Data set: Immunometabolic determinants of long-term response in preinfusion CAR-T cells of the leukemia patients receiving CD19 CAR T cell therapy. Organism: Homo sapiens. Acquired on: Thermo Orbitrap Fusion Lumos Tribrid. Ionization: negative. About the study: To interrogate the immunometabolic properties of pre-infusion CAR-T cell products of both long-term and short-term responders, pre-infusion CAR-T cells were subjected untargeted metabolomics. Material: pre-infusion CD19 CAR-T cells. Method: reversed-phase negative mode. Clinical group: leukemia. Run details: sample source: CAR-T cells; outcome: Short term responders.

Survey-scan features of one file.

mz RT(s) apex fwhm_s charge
482.1193 62 6.1e4 2 -
433.0351 62 5.9e4 4 -
273.0386 62 5.8e4 6 -
213.0177 62 5.7e4 6 -
399.0089 62 5.5e4 2 -
797.1566 62 5.2e4 3 -
305.9369 62 4.8e4 3 -
255.8162 62 4.7e4 6 -
445.9937 62 3.1e5 4 1
857.1584 62 2.7e5 3 1
223.8322 62 2.7e5 9 -
547.1705 62 2.3e5 2 -
261.8060 62 2.0e5 6 -
353.0741 62 1.7e5 5 -
493.0382 62 1.6e5 4 -
201.6811 62 1.6e5 4 -
673.0194 62 1.6e5 4 -
371.0844 62 1.5e5 5 -
158.9260 62 1.5e5 5 -
481.9702 62 1.2e5 5 -
191.0204 62 1.2e5 4 -
977.1183 62 1.2e5 3 -
381.8130 62 1.1e5 6 -
117.9290 62 1.0e5 4 -
483.9672 62 1.0e5 4 -
373.0996 62 9.5e4 3 -
553.0594 62 7.9e4 3 -
300.0500 62 7.6e4 8 -
507.9937 62 7.0e4 3 -
792.9783 62 6.9e4 2 -
527.1034 62 6.9e4 2 -
617.1362 62 6.4e4 3 -
723.2036 62 5.5e4 2 -
289.0337 62 5.0e4 6 -
606.9778 62 4.5e4 3 -
137.8923 63 2.5e5 10 -
401.0950 63 2.5e5 4 -
138.8906 63 8.0e4 10 -
171.8322 63 6.4e4 6 -
170.8488 63 6.3e4 9 -
207.8115 63 2.2e5 8 -
457.0310 63 1.4e5 6 1
321.8098 63 8.4e4 6 -
193.0365 63 8.3e4 6 -
453.0664 63 7.5e4 4 -
835.1775 63 7.1e4 2 -
565.9530 63 4.7e4 6 -
208.8117 63 4.5e4 4 -
201.6876 64 1.2e5 6 -
184.9866 64 1.0e5 7 -
469.0829 64 5.3e4 5 -
112.9997 64 2.9e5 2 -
112.9860 64 2.2e5 2 -
437.0719 64 1.5e5 4 -
222.8431 64 9.1e4 12 -
284.8436 64 8.0e4 7 -
178.8348 64 7.3e4 9 -
134.8976 64 6.6e4 7 -
339.0946 64 5.9e4 5 -
211.0022 64 5.4e4 8 -
209.8089 65 3.0e5 8 -
165.0347 65 1.7e5 4 -
245.0441 65 1.3e5 6 -
385.1006 65 5.3e4 5 -
136.8990 65 4.9e4 8 -
213.8037 65 4.7e4 7 -
203.7984 65 2.0e5 11 -
211.8060 65 1.7e5 8 -
316.7088 65 1.3e5 7 -
345.0811 65 8.8e4 4 -
297.7347 65 5.6e4 7 -
188.8669 65 5.1e4 13 -
181.8398 66 1.4e5 8 -
159.8794 66 5.7e4 11 -
480.1856 66 5.6e4 3 -
196.8442 66 4.7e4 8 -
202.0506 67 1.0e5 22 -
199.7958 67 9.4e4 5 -
308.1004 67 8.2e4 5 -
318.7056 67 7.3e4 7 -
117.9292 67 2.2e5 5 -
195.8211 67 1.3e5 6 -
117.0196 67 1.2e5 33 -
208.9474 67 8.1e4 8 -
314.7118 67 7.0e4 7 -
197.8264 67 6.0e4 5 -
224.8404 67 5.3e4 11 -
268.8021 68 4.8e4 6 -
425.0829 69 1.3e5 3 1
186.9660 69 6.7e4 10 -
587.0320 70 8.0e4 4 -
178.8846 70 5.9e4 10 -
316.8551 70 4.4e4 7 -
200.9674 71 1.3e5 10 -
186.8664 71 1.1e5 10 -
174.8877 71 1.1e5 22 1
498.7046 71 5.7e4 3 -
496.7076 71 5.6e4 3 -
126.8813 71 7.4e4 26 -
128.8785 71 5.3e4 5 -
112.9997 72 3.2e5 7 1
127.0152 72 1.5e5 90 -
559.0458 73 2.0e5 4 1
420.0228 73 1.5e5 4 -
493.0044 73 1.4e5 4 -
442.0045 73 1.3e5 4 -
555.0043 73 1.3e5 4 -
121.0299 73 1.0e5 21 -
339.0942 73 8.7e4 4 -
382.0012 73 8.3e4 3 -
437.0711 73 7.5e4 4 -
207.0506 73 6.9e4 205 -
137.0246 73 6.2e4 205 -
617.0049 73 5.9e4 5 -
203.8433 73 5.9e4 25 -
835.1215 73 5.7e4 2 -
579.0050 73 5.3e4 5 -
178.2925 73 5.3e4 3 -
390.0329 73 4.6e4 4 -
901.1641 73 4.6e4 2 -
385.0998 73 3.2e5 4 -
202.0962 73 2.8e5 4 -
202.0995 73 2.7e5 3 -
777.1626 73 2.4e5 3 1
375.0711 73 2.2e5 4 1
380.0042 73 2.1e5 4 -
781.2045 73 1.8e5 2 -
441.0348 73 1.6e5 3 -
202.1024 73 1.5e5 4 -
202.1054 73 1.4e5 5 -
135.0508 73 1.3e5 160 -
421.9709 73 1.3e5 4 -
507.0743 73 1.2e5 4 -
808.3128 73 1.2e5 6 -
505.9459 73 1.2e5 3 -
839.1626 73 1.2e5 4 -
722.1213 73 9.8e4 2 -
495.0017 73 9.7e4 4 -
736.1386 73 9.7e4 3 -
517.0046 73 8.9e4 4 -
433.0040 73 8.3e4 4 -
527.9752 73 8.3e4 4 -
557.0018 73 8.3e4 5 -
113.0247 73 8.0e4 33 -
399.0684 73 7.3e4 3 -
784.1215 73 6.7e4 3 -
503.0331 73 6.5e4 4 -
241.7939 73 6.3e4 19 -
537.0641 73 6.1e4 4 -
772.1160 73 6.0e4 2 -
699.2225 73 5.9e4 3 -
201.0718 73 5.8e4 4 -
128.0104 73 5.5e4 203 -
277.7709 73 5.3e4 9 -
279.7678 73 5.2e4 8 -
457.0518 73 5.2e4 2 -
519.0274 73 5.0e4 4 -
245.0435 73 5.0e4 4 -
841.1614 73 4.9e4 2 -
429.0895 73 4.8e4 4 -
243.7908 73 4.7e4 19 -
177.0410 73 4.7e4 5 -
455.1030 74 2.9e5 4 1
202.4731 74 2.1e5 4 3
201.6825 74 1.5e5 5 -
429.0592 74 1.4e5 3 -
201.3520 74 1.3e5 4 -
409.0974 74 1.1e5 4 -
257.8197 74 9.1e4 17 -
255.8227 74 8.9e4 16 -
632.2060 74 8.5e4 3 -
491.9984 74 8.0e4 4 -
557.0816 74 7.3e4 4 -
513.0615 74 5.6e4 4 -
211.8310 74 5.4e4 18 -
523.0906 74 4.9e4 4 -
505.0303 74 4.8e4 4 -
498.9931 74 4.5e4 4 -
141.0197 74 4.5e4 86 -
125.8736 75 3.1e5 19 -
114.9343 75 1.9e5 27 -
127.8706 75 1.9e5 30 -
440.0269 75 1.6e5 4 -
111.0202 75 1.5e5 29 -
115.9211 75 1.2e5 17 -
118.9273 75 1.1e5 11 -
123.0090 75 6.5e4 180 -
808.2864 75 6.3e4 6 -
132.8682 75 6.0e4 9 -
165.8443 75 4.7e4 18 -
134.8657 75 4.5e4 8 -
163.8475 75 1.3e5 26 -
332.0315 76 7.0e4 3 -
473.5928 76 4.5e4 2 -
574.0606 76 5.3e4 5 -
665.0703 76 5.2e4 3 -
126.9055 77 2.6e5 13 -
658.9874 77 1.7e5 5 1
726.0350 77 7.9e4 5 1
694.9643 77 6.7e4 4 -
686.0163 77 5.8e4 5 -
748.0166 77 5.4e4 4 -
231.8637 77 8.1e4 14 -
118.9988 78 6.1e4 6 -
164.9574 79 1.8e5 26 -
218.8176 79 1.0e5 4 -
220.8147 79 8.6e4 3 -
202.0433 79 5.8e4 4 -
126.9053 80 2.4e5 10 -
118.9271 80 9.8e4 4 -
580.0474 81 1.1e5 5 1
115.0039 81 7.4e4 5 -
610.9771 81 5.7e4 5 1
180.9000 83 1.1e5 24 -
118.9271 83 9.6e4 7 -
170.8713 83 9.2e4 27 -
136.9100 83 7.5e4 23 -
187.8740 83 5.6e4 18 -
241.8925 83 1.1e5 14 -
166.0183 84 1.3e5 5 -
227.8946 84 9.7e4 15 -
219.8631 84 4.6e4 17 -
125.8734 85 2.8e5 6 -
225.8977 85 2.8e5 14 -
159.8606 85 1.5e5 31 -
161.8504 85 1.3e5 25 -
197.9036 85 9.4e4 14 -
172.8682 85 4.9e4 22 -
171.9108 86 7.1e4 114 -
150.0425 86 5.2e4 3 -
261.8513 86 4.9e4 13 -
217.8658 87 3.0e5 17 -
146.0462 87 5.6e4 6 -
421.9464 87 1.0e5 3 -
163.8978 87 6.5e4 11 -
119.9078 87 5.7e4 12 -
275.0888 87 5.3e4 5 -
422.9543 88 2.9e5 4 1
345.0110 88 1.9e5 5 1
391.0167 88 1.9e5 5 1
442.9880 88 1.5e5 5 1
202.0551 88 1.3e5 5 -
421.0062 88 1.3e5 5 -
647.0655 88 1.2e5 3 1
402.9696 88 1.1e5 4 -
412.9986 88 6.8e4 5 -
447.8939 88 5.6e4 4 -
669.0480 88 5.0e4 3 -
435.0065 88 4.8e4 4 -
380.9878 88 2.9e5 5 1
136.8919 88 1.5e5 6 -
411.9175 88 6.5e4 5 -
373.0294 88 4.9e4 5 -
357.0346 88 4.9e4 4 -
355.0190 88 4.7e4 5 -
501.0702 89 8.7e4 4 1
260.0235 89 8.1e4 5 -
135.8949 89 5.7e4 6 -
216.8539 89 5.4e4 89 -
348.1685 89 2.9e5 3 1
207.0439 89 1.8e5 3 -
155.0465 89 1.4e5 3 -
141.9127 89 1.1e5 4 -
394.1740 89 1.1e5 3 -
248.9871 89 9.8e4 5 -
118.9270 89 9.7e4 2 -
336.1309 89 7.3e4 5 -
122.8944 89 7.0e4 22 -
338.1396 89 5.4e4 3 -
250.9839 89 5.2e4 5 -
351.1767 89 5.1e4 3 -
427.2922 89 4.8e4 3 -
224.0468 89 4.7e4 4 -
473.2977 89 4.6e4 3 -
270.0524 90 2.6e5 5 1
123.9466 90 1.6e5 5 -
286.9608 90 1.5e5 5 -
269.0447 90 1.2e5 5 -
124.1221 90 9.4e4 5 -
225.0546 90 7.5e4 3 -
259.0158 90 6.7e4 5 -
288.9582 90 6.6e4 5 -
613.1406 90 5.3e4 4 -
284.9637 91 1.6e5 5 -
482.1026 91 6.5e4 3 -
115.9209 91 2.3e5 10 -
100.9337 91 9.6e4 8 -
132.9237 91 9.5e4 13 -
217.8656 92 2.7e5 5 -
219.8628 92 4.7e4 5 -
209.8336 93 2.2e5 4 -
113.9890 93 1.1e5 2 -
161.8501 93 7.4e4 3 -
163.8471 93 7.2e4 5 -
122.0250 93 1.4e5 39 -
193.8161 93 7.7e4 5 -
179.8416 93 5.9e4 4 -
201.8037 93 5.0e4 4 -
283.8561 94 2.2e5 3 -
285.8532 94 1.2e5 3 -
118.9270 94 8.9e4 6 -
241.8923 94 8.8e4 7 -
227.8944 94 8.0e4 9 -
271.8319 94 7.6e4 2 -
255.8612 94 4.9e4 3 -
279.8183 94 4.5e4 2 -
353.8407 95 2.8e5 2 -
384.9356 95 1.0e5 2 -
309.9013 95 8.8e4 3 -
231.8850 95 7.6e4 6 -
429.8599 95 6.7e4 2 -
116.0356 95 6.7e4 40 -
180.9733 95 6.0e4 5 -
201.9988 95 5.5e4 7 -
303.9137 95 5.0e4 5 -
333.8777 95 4.7e4 3 -
226.9786 95 2.7e5 3 1
201.6856 96 1.2e5 14 -
212.9109 96 9.8e4 6 -
202.1120 96 5.1e4 3 -
715.1022 96 3.2e5 3 1
466.0151 96 2.0e5 4 1
482.0312 96 1.4e5 3 1
434.9447 96 1.3e5 4 -
460.0493 96 1.1e5 3 -
512.9607 96 8.5e4 3 1
436.0517 96 8.3e4 4 -
746.0320 96 7.9e4 3 -
356.0900 96 7.0e4 3 -
368.0380 96 6.0e4 3 -
470.9212 96 5.8e4 4 -
502.9320 96 4.6e4 3 1
437.9511 96 4.4e4 3 -
126.9052 97 2.3e5 17 -
444.0333 97 2.3e5 4 1
202.0994 97 2.2e5 2 -
202.4745 97 1.5e5 3 3
485.9742 97 1.0e5 4 1
121.0297 97 9.7e4 75 -
201.6814 97 8.5e4 3 -
435.9518 97 8.3e4 4 -
458.0338 97 8.0e4 4 -
116.9324 97 5.2e4 38 -
472.0026 97 5.2e4 4 -
443.9868 97 4.8e4 3 -
136.9647 97 4.8e4 3 -
115.0151 97 4.6e4 209 -
201.0715 97 4.4e4 7 -
202.0963 97 1.7e5 6 -
199.0385 97 8.0e4 3 -
201.3521 97 5.8e4 5 -
709.1152 98 2.7e5 2 -
731.0975 98 1.2e5 2 1
202.1024 98 1.1e5 7 -
725.1102 98 6.7e4 3 -
384.0331 99 3.3e5 4 1
461.9763 99 2.2e5 5 1
482.0103 99 4.7e4 4 -
112.9988 99 2.9e5 4 -
202.1057 99 1.1e5 6 -
202.0475 99 7.8e4 6 -
458.0703 99 7.6e4 3 -
420.0100 99 7.3e4 3 -
488.9995 99 5.6e4 4 1
148.9803 100 5.4e4 7 -
243.9682 100 2.8e5 7 -
157.0121 100 2.7e5 7 -
201.0399 100 2.4e5 5 -
233.9470 100 1.7e5 9 -
188.9496 100 1.7e5 9 -
146.9833 100 1.6e5 7 -
178.9207 100 1.4e5 7 -
208.9833 100 1.1e5 9 -
223.9182 100 1.0e5 9 -
239.9131 100 6.5e4 9 -
232.9755 100 4.7e4 5 -
144.9596 101 8.3e4 9 -
173.9629 101 5.5e4 8 -
215.8864 101 2.9e5 9 -
125.8734 102 2.6e5 5 -
118.9270 102 9.0e4 5 -
217.8833 102 4.9e4 9 -
171.9472 103 2.5e5 9 -
257.8195 103 8.1e4 10 -
255.8224 104 8.1e4 10 -
112.9994 105 2.9e5 18 -
157.8633 106 2.8e5 19 -
125.8734 106 2.7e5 8 -
127.8704 106 1.8e5 19 -
159.8604 106 1.7e5 19 -
369.0221 106 1.6e5 8 1
134.8948 106 1.5e5 19 -
202.0994 106 1.1e5 4 -
446.9652 106 7.9e4 17 1
231.9318 107 7.6e4 83 -
217.8656 109 3.0e5 12 -
209.8336 109 2.3e5 12 -
135.9022 109 9.4e4 19 -
201.6826 109 7.2e4 5 -
118.9270 110 8.4e4 9 -
